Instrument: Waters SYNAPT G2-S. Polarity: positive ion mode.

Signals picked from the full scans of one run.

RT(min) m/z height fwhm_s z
8.07 223.063 8.8e2 7 1
8.07 133.065 7.9e2 9 1
8.11 118.086 8.5e2 5 -
8.11 131.974 6.2e2 10 1
8.15 177.127 3.5e3 4 -
8.15 281.050 2.0e3 4 -
8.15 250.118 1.5e3 4 -
8.15 170.097 1.0e3 4 -
8.15 223.063 8.1e2 4 -
8.15 159.117 7.8e2 4 -
8.15 271.262 7.0e2 11 -
8.15 297.082 6.7e2 10 -
8.15 355.069 5.2e2 10 -
8.20 156.042 1.8e3 9 -
8.20 196.920 1.6e3 15 -
8.20 178.910 1.1e3 12 -
8.20 224.128 9.6e2 4 -
8.20 140.068 8.5e2 12 -
8.20 249.158 4.8e2 12 -
8.20 182.940 4.4e2 18 -
8.21 174.984 3.5e2 8 -
8.23 299.294 6.8e2 7 -
8.23 162.100 5.2e2 6 -
8.23 355.069 4.9e2 5 -
8.23 285.279 3.9e2 6 -
8.26 281.050 2.0e3 5 -
8.29 113.963 9.0e2 4 1
8.29 224.128 8.6e2 4 -
8.29 194.118 5.5e2 5 1
8.33 282.051 5.5e2 10 -
8.34 280.096 5.8e3 44 -
8.34 271.263 7.7e2 4 -
8.34 191.143 4.1e2 4 -
8.34 257.247 3.6e2 17 -
8.38 224.128 8.8e2 10 -
8.38 317.049 3.4e2 8 -
8.42 250.118 1.5e3 6 1
8.42 271.262 8.3e2 6 -
8.44 299.061 9.9e2 6 -
8.44 299.294 5.6e2 6 -
8.44 162.099 4.3e2 11 -
8.53 187.126 1.0e3 6 -
8.53 159.117 8.8e2 6 -
8.53 355.069 5.3e2 5 -
8.57 113.963 8.6e2 4 -
8.57 210.935 4.1e2 7 -
8.62 161.096 3.0e3 11 -
8.62 281.050 2.1e3 5 1
8.62 219.174 1.3e3 6 -
8.62 299.060 1.0e3 5 -
8.62 223.063 8.6e2 6 -
8.62 297.082 6.0e2 11 -
8.62 371.100 4.6e2 4 -
8.62 199.180 4.4e2 77 -
8.62 220.179 3.8e2 6 -
8.62 173.132 3.6e2 4 -
8.64 178.131 6.0e2 11 1
8.65 227.175 3.8e2 11 -
8.72 163.076 7.5e2 11 -
8.72 133.065 6.6e2 11 -
8.75 118.086 9.2e2 3 -
8.75 227.175 4.0e2 4 -
8.77 113.964 1.0e3 3 -
8.77 159.969 3.8e2 7 -
8.80 177.127 3.1e3 22 -
8.80 149.023 1.8e3 6 -
8.80 179.106 1.8e3 11 -
8.80 223.063 8.7e2 5 -
8.80 271.263 6.3e2 10 1
8.80 299.294 5.5e2 5 -
8.80 161.133 4.0e2 6 -
8.80 293.108 3.8e2 10 -
8.80 233.072 3.5e2 11 -
8.80 220.179 3.4e2 5 -
8.85 188.988 6.7e2 19 -
8.85 214.930 6.2e2 15 -
8.88 282.051 7.0e2 10 -
8.90 191.143 4.8e2 4 -
8.93 118.086 9.8e2 5 -
8.93 141.959 6.2e2 4 -
8.93 170.963 5.6e2 14 -
8.95 113.963 1.5e3 3 -
8.95 301.074 9.5e2 24 -
8.95 131.974 9.1e2 5 -
8.95 134.942 9.1e2 11 -
8.95 152.953 7.4e2 8 -
8.95 182.941 4.7e2 8 -
8.95 229.140 3.5e2 12 -
9.03 113.963 1.5e3 4 -
9.03 168.925 1.2e3 8 -
9.03 131.974 8.8e2 4 1
9.03 118.086 7.7e2 4 -
9.03 246.862 6.7e2 7 -
9.03 219.935 4.9e2 12 -
9.03 317.048 4.1e2 7 -
9.08 279.093 3.4e4 11 -
9.08 281.050 2.3e3 9 1
9.08 179.107 1.8e3 10 -
9.08 250.118 1.4e3 11 1
9.08 170.097 1.1e3 10 -
9.08 223.063 8.9e2 6 -
9.08 299.061 8.9e2 10 -
9.08 297.083 5.5e2 6 -
9.08 299.294 5.5e2 6 -
9.08 161.132 4.6e2 11 -
9.08 191.143 4.0e2 9 1
9.10 158.096 3.8e2 21 -
9.14 113.963 1.4e3 4 -
9.14 118.086 9.2e2 4 -
9.17 271.263 6.2e2 10 -
9.22 131.974 1.2e3 3 -
9.22 152.953 4.9e2 11 -
9.22 198.985 3.4e2 29 -
9.24 299.061 7.6e2 5 -
9.24 271.262 7.3e2 5 -
9.26 281.050 2.0e3 4 -
9.30 113.963 1.8e3 6 -
9.30 141.959 9.2e2 12 -
9.30 118.086 8.8e2 5 -
9.30 224.128 7.0e2 10 1
9.30 186.936 6.9e2 15 -
9.30 194.118 5.7e2 5 -
9.30 188.988 5.3e2 11 -
9.30 227.175 5.1e2 21 -
9.30 209.951 3.8e2 14 -
9.34 371.100 4.3e2 17 -
9.35 281.051 1.9e3 5 -
9.35 223.063 7.9e2 5 -
9.35 299.061 7.0e2 5 -
9.35 271.262 6.8e2 4 -
9.35 282.053 6.2e2 6 -
9.35 299.294 5.5e2 5 1
9.35 119.086 4.5e2 4 -
9.35 283.049 3.8e2 4 -
9.39 182.941 6.4e2 19 -
9.41 178.909 1.7e3 28 -
9.41 170.963 5.7e2 20 -
9.45 219.173 1.4e3 5 -
9.45 355.069 7.4e2 5 -
9.48 113.964 2.1e3 4 1
9.48 131.974 1.1e3 4 -
9.48 301.074 1.0e3 4 -
9.48 141.959 9.5e2 4 -
9.48 186.936 9.2e2 9 -
9.48 224.128 7.5e2 10 -
9.48 118.087 7.4e2 4 -
9.48 217.103 3.5e2 8 -
9.50 264.872 3.8e2 23 -
9.52 220.179 4.5e2 11 -
9.54 281.050 2.2e3 5 -
9.54 299.061 8.8e2 6 -
9.54 159.117 8.7e2 6 -
9.54 223.063 8.2e2 5 1
9.54 163.075 6.6e2 10 -
9.54 162.099 4.2e2 6 -
9.54 121.065 3.6e2 5 -
9.58 113.964 2.1e3 5 -
9.58 141.959 1.3e3 5 -
9.58 131.974 8.7e2 5 -
9.58 278.833 4.7e2 16 -
9.61 281.050 2.0e3 5 1
9.61 223.064 8.3e2 5 -
9.61 271.262 5.2e2 10 -
9.63 133.065 7.5e2 5 -
9.63 297.082 6.6e2 10 -
9.63 299.294 6.2e2 4 -
9.63 235.169 3.5e2 16 -
9.63 131.085 3.4e2 27 -
9.66 196.920 2.7e3 30 -
9.66 168.925 1.5e3 4 -
9.66 246.862 1.4e3 20 -
9.66 191.941 1.2e3 6 -
9.66 141.959 1.1e3 4 -
9.66 301.075 8.8e2 4 -
9.66 134.942 8.3e2 11 -
9.66 178.122 7.1e2 9 -
9.66 228.892 4.1e2 40 -
9.66 302.078 3.6e2 14 -
9.68 229.140 5.0e2 26 -
9.68 170.977 4.1e2 65 -
9.68 174.972 3.6e2 10 -
9.70 281.050 1.8e3 4 -
9.70 133.065 5.7e2 6 -
9.70 371.100 5.0e2 9 -
9.74 317.048 6.7e2 30 -
9.74 200.950 3.6e2 8 -
9.76 196.919 2.6e3 11 -
9.76 113.963 2.3e3 4 1
9.76 301.074 1.2e3 4 -
9.76 131.974 1.1e3 4 -
9.76 118.086 9.2e2 10 -
9.76 186.935 8.2e2 9 -
9.76 178.123 7.4e2 10 -
9.76 224.127 6.6e2 16 -
9.76 184.969 3.6e2 52 -
9.79 271.262 8.6e2 5 1
9.79 133.065 8.1e2 5 -
9.79 355.069 4.9e2 11 -
9.79 371.101 4.2e2 5 -
9.81 281.050 2.0e3 5 -
9.81 179.107 1.7e3 5 -
9.81 250.118 1.5e3 4 -
9.81 170.096 1.1e3 10 -
9.81 223.063 7.8e2 5 -
9.81 163.075 7.6e2 5 -
9.81 281.099 6.1e2 11 -
9.85 113.963 2.0e3 5 -
9.89 281.050 2.5e3 5 1
9.89 219.174 1.2e3 6 -
9.89 299.061 8.6e2 5 -
9.89 187.126 8.5e2 11 -
9.89 159.117 8.0e2 6 -
9.89 228.232 7.1e2 11 -
9.89 297.081 5.1e2 13 -
9.91 285.278 3.6e2 26 -
9.94 113.963 2.3e3 4 -
9.94 118.086 8.4e2 4 -
9.94 194.117 4.9e2 4 1
9.94 229.140 4.8e2 28 -
9.96 191.941 9.3e2 11 -
9.98 223.063 8.9e2 5 -
9.98 271.262 6.8e2 5 -
9.98 257.247 4.7e2 6 -
9.98 161.133 4.6e2 10 -
9.99 281.050 1.9e3 4 1
9.99 299.294 5.6e2 5 -
10.02 214.930 9.6e2 17 -
10.04 113.963 2.2e3 5 -
10.04 301.074 1.3e3 12 -
10.04 131.974 1.2e3 10 -
10.04 186.936 9.5e2 10 -
10.04 194.117 5.1e2 5 -
10.07 281.050 1.9e3 5 1
10.07 250.118 1.5e3 5 -
10.07 223.063 8.4e2 5 -
10.07 299.060 7.3e2 5 -
10.07 271.262 5.9e2 11 -
10.07 133.065 5.6e2 10 -
10.07 162.099 4.8e2 5 -
10.09 179.106 1.6e3 5 -
10.09 219.173 1.4e3 5 -
10.09 220.179 3.9e2 12 -
10.12 113.963 2.2e3 5 -
10.12 168.925 1.5e3 17 -
10.12 131.974 1.0e3 5 -
10.12 141.958 9.3e2 12 -
10.12 118.086 8.1e2 5 -
10.12 227.175 4.9e2 5 -
10.12 209.951 4.7e2 49 -
10.14 296.844 5.5e2 24 -
10.17 219.173 1.1e3 6 -
10.17 297.081 4.6e2 4 -
10.22 113.963 2.5e3 4 -
10.22 131.974 1.2e3 4 -
10.22 301.074 1.1e3 4 -
10.22 141.958 1.0e3 4 -
10.22 230.889 7.9e2 44 -
10.22 224.128 7.1e2 10 -
10.22 218.867 6.9e2 32 -
10.22 278.834 4.4e2 19 -
10.22 206.916 3.5e2 57 -
10.22 190.872 3.4e2 15 -
10.22 248.900 3.4e2 8 -
10.25 355.069 4.6e2 6 -
10.27 281.050 2.0e3 5 -
10.27 223.063 9.2e2 5 -
10.27 159.117 8.3e2 6 -
10.27 297.082 5.6e2 5 -
10.31 113.963 3.0e3 5 -
10.31 131.974 1.6e3 6 1
10.31 141.959 1.3e3 5 -
10.31 118.086 7.6e2 5 -
10.35 281.050 1.7e3 5 -
10.35 250.118 1.5e3 5 -
10.35 179.107 1.5e3 5 -
10.35 219.174 1.3e3 4 -
10.35 187.126 9.3e2 11 -
10.35 223.063 7.0e2 4 -
10.35 299.062 6.9e2 5 -
10.35 271.262 6.2e2 9 -
10.35 297.082 5.1e2 4 -
10.35 371.100 4.5e2 18 -
10.36 283.048 3.6e2 20 -
10.40 196.920 2.6e3 4 -
10.40 246.862 2.2e3 21 -
10.40 178.909 1.9e3 11 -
10.40 301.074 1.3e3 4 -
10.40 141.959 1.3e3 4 -
10.40 178.123 8.1e2 39 -
10.40 219.935 7.4e2 31 -
10.40 182.941 7.1e2 15 -
10.40 210.935 6.7e2 29 -
10.40 224.128 6.7e2 10 -
10.40 159.969 6.2e2 4 -
10.40 264.872 5.5e2 26 -
10.40 278.834 5.2e2 18 -
10.40 194.117 4.9e2 4 -
10.40 172.862 4.4e2 10 -
10.40 116.972 4.3e2 10 -
10.40 188.926 4.0e2 11 -
10.40 413.264 3.9e2 37 -
10.40 236.877 3.8e2 20 -
10.42 192.961 4.7e2 15 -
10.43 281.050 1.6e3 5 -
10.43 299.061 7.6e2 5 -
10.43 133.064 7.6e2 5 -
10.43 223.063 6.6e2 5 -
10.43 297.082 5.4e2 5 -
10.48 170.914 4.2e2 37 -
10.48 429.239 3.6e2 14 -
10.49 113.963 2.3e3 4 -
10.49 186.936 8.9e2 4 -
10.49 224.128 7.6e2 4 -
10.49 118.086 7.6e2 4 -
10.53 177.128 3.2e3 5 -
10.53 299.062 7.8e2 5 -
10.53 163.076 7.8e2 5 -
10.53 297.081 7.2e2 4 -
10.53 282.050 6.6e2 4 -
10.53 162.099 4.0e2 21 -
10.55 179.107 1.7e3 4 -
10.55 223.063 7.8e2 4 -
10.55 299.294 5.4e2 6 -
10.56 180.888 3.6e2 21 -
10.58 113.964 2.5e3 5 1
10.58 131.974 1.1e3 5 -
10.62 161.095 3.0e3 5 -
10.62 281.050 2.2e3 5 1
10.62 250.118 1.4e3 6 -
10.62 219.174 1.3e3 5 -
10.62 170.096 1.2e3 6 -
10.62 223.063 9.2e2 6 -
10.62 299.060 7.6e2 5 -
10.62 271.262 7.2e2 11 1
10.62 297.082 5.3e2 5 -
10.62 299.294 5.0e2 5 -
10.67 196.920 2.7e3 4 -
10.67 246.862 1.7e3 17 -
10.67 301.074 1.3e3 4 -
10.67 131.974 1.2e3 4 -
10.67 141.958 1.1e3 10 -
10.67 214.929 9.7e2 11 1
10.67 150.914 6.4e2 20 -
10.67 194.118 4.2e2 10 -
10.67 217.102 3.8e2 12 -
10.67 228.892 3.8e2 25 -
10.71 281.050 1.8e3 4 -
10.71 219.173 1.1e3 5 -
10.71 223.063 9.3e2 5 -
10.71 271.262 6.4e2 4 -
10.73 179.107 1.6e3 5 -
10.73 250.118 1.4e3 6 -
10.73 158.096 4.1e2 12 -
10.75 296.845 4.2e2 20 -
10.77 113.963 2.4e3 5 -
10.77 141.958 1.3e3 5 -
10.77 224.128 7.5e2 16 -
10.77 197.920 3.5e2 20 -
10.80 161.095 3.0e3 5 1
10.80 281.050 1.9e3 4 1
10.80 179.107 1.6e3 5 -
10.80 219.173 1.4e3 5 -
10.80 250.118 1.4e3 4 -
10.80 163.075 8.0e2 5 -
10.80 299.061 7.9e2 9 1
10.80 355.068 5.5e2 5 -
10.80 297.082 4.9e2 5 1
10.82 170.097 1.0e3 5 -
10.86 113.963 2.3e3 5 -
10.86 178.909 1.8e3 27 -
10.86 141.959 1.1e3 5 -
10.86 174.971 5.4e2 5 -
10.86 227.176 5.0e2 6 -
10.90 179.106 1.5e3 6 -
10.90 219.173 1.0e3 5 -
10.92 281.050 1.4e3 5 -
10.92 299.060 5.4e2 5 -
10.92 297.082 4.6e2 5 -
10.93 429.238 3.6e2 8 -
10.95 131.974 1.2e3 4 -
10.95 118.086 8.1e2 4 -
10.95 178.123 7.0e2 30 -
10.95 228.892 4.4e2 24 -
10.95 278.835 3.8e2 5 -
10.99 219.174 1.1e3 11 -
10.99 271.262 7.0e2 4 -
10.99 257.247 3.7e2 6 -
11.00 177.127 3.0e3 6 -
11.00 281.050 1.9e3 5 -
11.00 179.107 1.4e3 5 -
11.00 149.023 1.4e3 6 1
11.00 250.118 1.3e3 6 -
11.00 170.097 1.2e3 6 -
11.00 299.060 8.3e2 5 -
11.00 133.065 8.1e2 5 -
11.00 223.063 7.9e2 5 -
11.00 163.075 7.6e2 6 -
11.00 281.099 6.5e2 6 -
11.00 297.081 5.2e2 5 -
11.00 299.294 4.4e2 9 -
